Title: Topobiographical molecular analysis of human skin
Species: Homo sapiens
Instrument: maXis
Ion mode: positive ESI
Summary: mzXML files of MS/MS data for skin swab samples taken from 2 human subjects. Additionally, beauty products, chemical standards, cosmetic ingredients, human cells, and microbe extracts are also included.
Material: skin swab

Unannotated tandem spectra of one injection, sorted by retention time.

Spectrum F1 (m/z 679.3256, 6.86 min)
256.1642=4.9
336.7976=6.1
337.1068=60.4
338.1038=9.9
338.1601=4.8
365.1348=100.0
366.1410=21.7
412.5021=4.6
554.1495=4.9
677.4775=5.9

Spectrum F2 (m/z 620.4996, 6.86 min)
121.1012=61.5
133.0843=58.9
215.0535=58.9
232.1334=66.7
285.2833=58.9
294.8324=61.5
400.3249=100.0
537.1232=64.1
585.0534=79.4
618.4626=74.3

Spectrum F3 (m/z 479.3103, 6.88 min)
187.0278=8.7
189.0399=8.2
239.1509=12.0
283.1750=43.7
399.3073=100.0
400.3148=31.2
401.3076=8.2
462.3253=10.1
465.3798=53.8
466.3767=8.7

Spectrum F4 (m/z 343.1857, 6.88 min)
97.9605=5.8
105.0336=28.9
106.0367=8.8
120.0053=6.0
150.0621=5.8
163.0753=100.0
164.0779=16.1
233.0711=7.0
253.1372=6.5
341.1392=6.0

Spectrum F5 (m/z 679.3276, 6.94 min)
169.9002=5.3
300.3513=5.3
337.1055=47.2
338.1075=15.2
341.1833=5.3
365.1352=100.0
366.1402=24.5
367.1379=6.1
426.4699=5.7
677.4792=19.2

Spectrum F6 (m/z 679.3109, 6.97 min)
117.0903=10.5
155.1017=6.8
177.1110=8.3
301.8313=7.5
328.1654=6.4
337.1044=64.0
338.1054=23.2
365.1357=100.0
366.1400=26.8
677.3453=12.3

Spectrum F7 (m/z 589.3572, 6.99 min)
172.0112=43.6
221.0696=43.6
251.1231=50.9
282.1282=72.7
299.1465=60.0
365.1389=72.7
469.3489=100.0
485.3519=54.6
546.3618=58.2
547.3663=60.0

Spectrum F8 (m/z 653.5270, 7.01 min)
128.1525=2.2
131.0710=2.3
133.0846=3.2
155.9896=2.2
300.9341=2.2
329.3265=2.2
337.1050=100.0
338.1083=20.6
339.1069=3.3
359.0287=2.2

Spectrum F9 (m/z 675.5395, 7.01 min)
177.1084=6.0
188.1035=3.8
337.1044=45.2
343.1575=5.2
351.1978=4.7
365.1365=100.0
366.1371=24.3
385.2997=4.7
551.7372=4.0
644.3859=4.0

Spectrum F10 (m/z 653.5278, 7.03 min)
102.0685=2.8
202.1184=2.9
318.1967=3.1
337.1056=100.0
338.1070=21.9
339.1096=4.8
416.0596=3.3
570.4590=2.9
575.4174=6.4
651.2852=3.4

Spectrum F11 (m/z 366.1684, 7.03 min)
141.0248=65.6
151.0967=68.8
162.9722=65.6
225.1144=62.5
243.1021=100.0
252.0092=62.5
257.1071=65.6
292.1144=78.1
297.8686=65.6
359.7750=71.9

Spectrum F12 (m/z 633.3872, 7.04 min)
177.1141=38.9
221.1402=42.2
337.0962=51.1
513.3741=61.1
514.3861=60.0
553.4207=37.8
622.9421=51.1
623.4476=50.0
631.2509=50.0
631.4473=100.0

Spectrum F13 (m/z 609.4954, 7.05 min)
133.0856=19.4
261.1141=18.9
337.1008=28.4
526.4349=38.3
531.3839=100.0
532.3882=50.2
600.9130=27.4
601.4238=24.4
601.9158=22.4
603.4047=19.9

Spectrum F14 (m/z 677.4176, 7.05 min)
177.1365=4.9
239.0921=4.7
337.1035=62.5
338.1064=15.6
365.1358=100.0
365.2109=5.7
366.1351=23.7
557.4035=26.4
558.4059=5.2
674.6068=5.7

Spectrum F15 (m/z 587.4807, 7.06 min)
102.0685=58.0
133.0844=86.9
177.1115=47.8
337.1051=55.1
388.4358=44.9
509.4052=55.1
578.9111=100.0
579.4018=79.7
579.9084=76.8
581.3879=86.9

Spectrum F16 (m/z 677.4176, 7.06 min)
115.0755=4.4
188.1033=4.6
337.1052=45.6
338.1115=7.6
365.1358=100.0
366.1405=18.4
557.4042=14.8
558.4058=4.9
597.4603=4.9
675.4593=7.3

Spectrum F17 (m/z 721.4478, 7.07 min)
102.0685=34.1
117.0871=32.9
267.1048=31.7
305.8794=35.4
523.1829=32.9
601.4282=100.0
602.4289=67.0
603.4337=34.1
617.4031=36.6
714.0596=37.8

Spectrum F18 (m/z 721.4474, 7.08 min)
132.0943=61.7
159.1016=55.3
166.1322=53.2
239.0894=53.2
283.1112=55.3
298.9367=51.1
382.1097=51.1
601.4289=100.0
602.4257=65.9
621.4446=53.2

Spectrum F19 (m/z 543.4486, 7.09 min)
133.0858=47.9
177.1140=37.2
365.1464=21.5
374.9685=26.4
534.8790=79.3
535.3840=100.0
535.8801=31.4
537.3591=51.2
537.8706=33.9
541.6672=26.4

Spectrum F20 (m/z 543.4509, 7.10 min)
133.0872=35.1
337.1036=79.2
436.7787=20.3
492.8688=19.0
507.4940=20.3
510.0026=27.3
534.8838=100.0
535.3845=63.2
537.3581=30.3
537.8649=19.9

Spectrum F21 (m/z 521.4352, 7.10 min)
124.0709=14.5
133.0868=19.7
177.1137=35.8
188.1171=15.5
285.2793=19.7
512.8676=100.0
513.3720=54.4
514.8936=15.0
515.3485=48.2
515.8510=16.1

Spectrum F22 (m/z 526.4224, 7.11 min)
133.0857=13.1
247.1373=9.0
328.2628=8.7
377.2119=15.9
428.2661=10.0
515.3454=41.7
515.8541=23.4
523.8626=100.0
524.3650=79.2
524.8660=20.9

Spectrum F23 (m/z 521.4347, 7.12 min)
133.0870=12.6
415.8241=7.8
491.3556=10.3
504.3535=10.9
512.8688=100.0
513.3729=28.2
513.8761=9.9
515.3500=18.1
515.8473=13.0
516.3546=7.4

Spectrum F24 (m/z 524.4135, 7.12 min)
177.1134=21.0
475.3092=23.1
512.8686=100.0
513.3729=21.0
513.8724=19.4
515.3507=34.4
515.8439=33.3
521.3829=76.4
521.8853=59.2
522.3871=41.9

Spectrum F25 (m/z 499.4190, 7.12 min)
177.1099=21.1
262.1112=17.4
393.2487=21.1
482.3406=22.1
490.8590=100.0
491.3591=90.6
491.8554=25.4
493.3339=39.0
493.8315=35.2
494.3351=42.7

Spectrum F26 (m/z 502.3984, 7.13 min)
393.2433=18.2
395.2292=21.8
490.8567=56.7
491.3574=33.1
491.8640=36.0
493.3315=56.0
493.8365=29.5
499.3712=100.0
499.8709=44.0
500.3767=32.4

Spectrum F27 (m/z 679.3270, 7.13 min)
210.1165=4.9
221.1444=5.1
337.1033=76.4
338.1074=7.9
365.1355=100.0
366.1411=32.4
366.2299=4.9
367.1451=9.2
368.1384=5.3
634.3803=4.9

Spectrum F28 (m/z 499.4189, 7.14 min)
133.0838=18.7
177.1147=9.1
261.1100=21.0
377.2029=10.7
392.7455=10.1
490.8575=100.0
491.3566=56.6
491.8592=17.7
493.3360=33.3
493.8374=27.0

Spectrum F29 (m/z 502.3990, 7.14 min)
131.0702=32.3
199.1249=34.6
421.1975=56.4
490.8549=100.0
491.3596=69.2
493.3358=84.2
494.3305=48.9
499.3687=95.5
499.8726=79.0
500.3719=31.6

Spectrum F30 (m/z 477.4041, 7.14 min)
115.0734=8.8
133.0882=10.4
333.1882=9.1
352.2640=10.1
371.2387=9.5
373.2099=12.9
468.8441=100.0
469.3445=41.3
471.3222=41.3
471.8238=24.9
